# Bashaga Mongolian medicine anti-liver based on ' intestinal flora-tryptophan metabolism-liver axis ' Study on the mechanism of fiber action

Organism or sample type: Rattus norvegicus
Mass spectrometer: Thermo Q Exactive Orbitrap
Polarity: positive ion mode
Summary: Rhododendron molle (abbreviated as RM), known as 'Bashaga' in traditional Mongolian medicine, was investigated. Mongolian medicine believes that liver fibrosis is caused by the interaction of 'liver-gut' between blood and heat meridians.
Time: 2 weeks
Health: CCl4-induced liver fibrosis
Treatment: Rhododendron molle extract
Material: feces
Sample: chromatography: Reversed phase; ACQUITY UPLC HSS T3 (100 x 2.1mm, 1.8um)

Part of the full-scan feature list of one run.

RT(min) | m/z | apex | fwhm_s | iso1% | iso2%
9.13 | 511.340 | 4.1e5 | 9 | - | -
9.13 | 529.350 | 4.1e5 | 32 | - | -
9.13 | 191.143 | 4.0e5 | 11 | - | -
9.13 | 805.484 | 3.9e5 | 56 | 56 | -
9.13 | 505.350 | 3.4e5 | 21 | - | -
9.13 | 557.381 | 3.2e5 | 11 | - | -
9.13 | 417.243 | 3.1e5 | 43 | - | -
9.13 | 375.251 | 2.8e5 | 26 | - | -
9.13 | 645.431 | 2.5e5 | 30 | - | -
9.13 | 491.334 | 2.3e5 | 9 | - | -
9.13 | 512.791 | 2.0e5 | 22 | - | -
9.17 | 403.246 | 2.0e6 | 32 | 50 | -
9.17 | 443.316 | 1.8e6 | 15 | - | -
9.17 | 464.346 | 8.5e5 | 9 | - | -
9.17 | 231.211 | 6.3e5 | 15 | - | -
9.17 | 513.355 | 5.6e5 | 28 | - | -
9.17 | 692.457 | 4.7e5 | 9 | - | -
9.17 | 275.201 | 4.3e5 | 30 | - | -
9.17 | 167.107 | 3.3e5 | 11 | - | -
9.17 | 140.996 | 3.2e5 | 32 | - | -
9.17 | 629.438 | 2.6e5 | 19 | - | -
9.17 | 501.303 | 2.1e5 | 9 | - | -
9.17 | 475.284 | 2.0e5 | 15 | - | -
9.17 | 133.530 | 2.0e5 | 43 | - | -
9.21 | 328.303 | 2.2e6 | 13 | 22 | 30
9.21 | 648.431 | 8.5e5 | 13 | - | -
9.21 | 423.326 | 8.3e5 | 9 | - | -
9.21 | 453.298 | 6.8e5 | 13 | - | -
9.21 | 112.520 | 5.5e5 | 30 | - | -
9.21 | 413.305 | 4.9e5 | 13 | - | -
9.21 | 419.352 | 4.5e5 | 17 | - | -
9.21 | 307.263 | 2.7e5 | 30 | - | -
9.24 | 397.310 | 1.0e6 | 13 | 34 | -
9.24 | 604.405 | 1.0e6 | 9 | - | -
9.24 | 644.457 | 8.4e5 | 11 | 35 | -
9.24 | 447.347 | 4.2e5 | 26 | - | -
9.24 | 832.526 | 3.9e5 | 15 | - | -
9.24 | 554.413 | 2.1e5 | 9 | - | -
9.28 | 450.358 | 2.5e6 | 13 | - | -
9.28 | 353.267 | 1.5e6 | 11 | - | -
